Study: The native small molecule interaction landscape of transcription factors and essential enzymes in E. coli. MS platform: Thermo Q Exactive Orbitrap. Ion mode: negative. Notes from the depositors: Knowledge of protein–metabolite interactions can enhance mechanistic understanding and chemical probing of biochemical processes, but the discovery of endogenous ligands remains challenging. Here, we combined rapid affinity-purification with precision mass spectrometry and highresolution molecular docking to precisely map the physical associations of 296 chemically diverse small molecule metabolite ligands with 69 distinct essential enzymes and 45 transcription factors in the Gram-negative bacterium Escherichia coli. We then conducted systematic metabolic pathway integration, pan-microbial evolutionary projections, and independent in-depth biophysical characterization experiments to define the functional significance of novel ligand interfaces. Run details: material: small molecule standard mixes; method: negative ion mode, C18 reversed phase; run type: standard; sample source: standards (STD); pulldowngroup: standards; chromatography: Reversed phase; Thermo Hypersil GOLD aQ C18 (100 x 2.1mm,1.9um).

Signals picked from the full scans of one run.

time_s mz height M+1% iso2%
182 318.968 2.9e4 - -
182 444.894 2.9e4 - -
182 494.843 2.8e4 - -
182 264.934 2.5e4 - -
183 313.148 8.6e4 - -
183 340.884 7.3e4 - -
183 335.911 6.7e4 - -
183 224.984 4.8e4 - -
183 478.812 4.5e4 - -
183 384.934 4.3e4 - -
183 310.908 3.8e4 - -
183 291.124 3.2e4 - -
183 268.993 3.1e4 - -
183 482.805 2.9e4 - -
183 258.943 2.8e4 - -
183 472.820 2.7e4 - -
183 524.782 2.7e4 - -
183 310.891 2.2e4 - -
184 325.148 7.2e4 - -
184 366.959 6.5e4 37 105
184 166.935 4.9e4 - -
184 307.916 4.5e4 - -
184 238.921 4.4e4 - -
184 456.842 4.2e4 - -
184 396.952 3.8e4 - -
184 432.919 3.2e4 - -
184 450.816 3.1e4 - -
184 234.934 2.7e4 - -
184 556.806 2.5e4 - -
185 311.008 9.5e4 - -
185 295.031 8.7e4 - -
185 226.035 8.2e4 - -
185 592.790 4.3e4 - -
185 304.064 3.9e4 - -
185 568.808 3.0e4 - -
185 313.165 2.9e4 - -
185 390.065 2.7e4 - -
185 478.865 2.5e4 - -
185 404.881 2.5e4 - -
185 508.839 2.0e4 - -
186 370.919 1.0e5 - -
186 330.957 8.7e4 - -
186 214.002 5.1e4 - -
186 494.823 4.1e4 - -
186 364.847 3.7e4 - -
186 342.896 3.6e4 - -
186 492.827 3.5e4 - -
186 340.962 3.3e4 - -
186 188.970 3.3e4 - -
186 342.925 3.0e4 - -
186 256.236 3.0e4 - -
186 305.953 3.0e4 - -
186 252.937 2.9e4 - -
186 562.852 2.9e4 - -
186 227.128 2.7e4 - -
186 306.929 2.3e4 - -
187 210.022 6.2e4 - -
187 418.002 6.1e4 - -
187 522.819 5.5e4 - -
187 394.954 4.4e4 - -
187 550.781 4.3e4 - -
187 460.914 4.1e4 - -
187 484.899 3.8e4 - -
187 326.947 3.4e4 - -
187 349.036 3.3e4 - -
187 236.984 3.2e4 - -
187 338.964 2.9e4 - -
188 651.158 1.1e5 - -
188 426.908 1.1e5 - -
188 354.942 9.0e4 - -
188 293.001 3.9e4 - -
189 257.139 5.9e4 - -
189 402.970 5.3e4 - -
189 512.894 5.2e4 - -
189 165.040 5.1e4 - -
189 301.009 5.0e4 - -
189 331.002 4.7e4 - -
189 281.061 4.6e4 - -
189 187.097 4.3e4 - -
189 303.007 4.1e4 - -
189 412.929 3.7e4 - -
189 252.077 2.8e4 - -
189 173.117 2.8e4 - -
189 388.868 2.7e4 - -
190 329.004 1.0e5 - -
190 356.999 9.0e4 - -
190 372.976 8.2e4 - -
190 199.045 5.7e4 - -
190 201.043 3.7e4 - -
191 316.986 1.1e5 - -
191 733.114 9.1e4 - -
191 408.029 7.8e4 - -
191 433.979 7.3e4 - -
191 687.108 6.1e4 - -
191 288.061 5.6e4 - -
191 315.024 5.0e4 - -
191 277.023 4.8e4 - -
191 313.027 3.3e4 - -
191 430.967 2.7e4 - -
192 266.994 3.7e4 - -
192 238.937 3.2e4 - -
194 311.975 7.9e4 - -
194 241.072 5.3e4 - -
194 444.858 4.7e4 - -
194 163.059 4.3e4 - -
194 319.083 4.0e4 - -
194 293.914 2.9e4 - -
195 344.911 5.9e4 - -
195 367.881 4.3e4 - -
195 518.825 3.5e4 - -
195 301.071 3.3e4 - -
195 225.029 2.9e4 - -
196 192.970 7.0e4 - -
196 291.078 6.4e4 - -
196 241.007 6.4e4 - -
196 252.105 5.7e4 - -
196 365.088 4.5e4 - -
196 278.956 4.4e4 - -
196 338.902 4.2e4 - -
196 176.992 3.8e4 - -
196 231.985 3.3e4 - -
196 391.197 2.9e4 - -
197 339.919 4.4e4 - -
197 158.051 2.7e4 - -
197 298.942 2.6e4 - -
198 339.163 8.4e4 - -
198 282.948 6.6e4 - -
198 370.983 6.3e4 - -
198 536.801 5.2e4 - -
198 590.794 4.4e4 - -
198 218.985 4.0e4 - -
198 460.013 3.8e4 - -
198 538.796 3.6e4 - -
198 283.155 2.8e4 - -
199 281.121 4.3e4 - -
199 578.775 4.1e4 - -
199 606.826 4.1e4 - -
199 447.858 3.5e4 - -
199 412.869 2.9e4 - -
199 470.821 2.9e4 - -
199 227.201 2.9e4 - -
200 408.859 7.3e4 - -
200 282.124 7.0e4 - -
200 252.136 5.8e4 - -
200 249.153 4.9e4 - -
200 504.846 4.4e4 - -
200 356.897 4.2e4 - -
200 371.975 4.1e4 - -
200 266.890 3.5e4 - -
200 243.123 3.4e4 - -
200 450.815 3.2e4 - -
200 358.911 2.8e4 - -
201 492.790 4.5e4 - -
202 390.065 3.2e4 - -
203 414.007 6.5e4 - -
203 249.927 5.5e4 - -
203 457.147 4.9e4 - -
203 604.828 4.4e4 - -
203 392.882 3.8e4 - -
204 293.139 9.8e4 - -
204 324.906 4.7e4 - -
204 620.805 4.1e4 - -
204 440.864 4.1e4 - -
204 529.259 3.8e4 - -
204 465.091 3.6e4 - -
204 394.126 3.5e4 - -
204 534.838 2.7e4 - -
204 256.236 2.7e4 - -
205 350.904 1.0e5 - -
205 421.171 1.0e5 - -
205 182.963 9.2e4 - -
205 338.886 8.5e4 - -
205 317.059 6.0e4 - -
205 520.823 5.0e4 - -
205 502.248 4.5e4 - -
205 263.943 4.3e4 - -
205 509.065 4.3e4 - -
205 321.931 4.2e4 - -
205 454.844 4.1e4 - -
205 521.082 3.3e4 - -
205 588.831 2.8e4 - -
205 390.935 2.7e4 - -
205 414.830 2.5e4 - -
206 236.923 8.9e4 - -
206 532.276 7.0e4 - -
206 510.800 4.6e4 - -
206 294.933 4.4e4 - -
206 522.785 4.0e4 - -
206 536.818 3.9e4 - -
206 236.105 3.9e4 - -
206 379.107 3.9e4 - -
206 248.971 3.8e4 - -
206 313.165 3.4e4 - -
206 393.900 3.1e4 - -
206 508.822 4.8e4 - -
206 522.838 4.5e4 - -
208 251.128 5.9e4 - -
208 480.844 5.5e4 - -
208 428.846 4.4e4 - -
208 318.968 3.8e4 - -
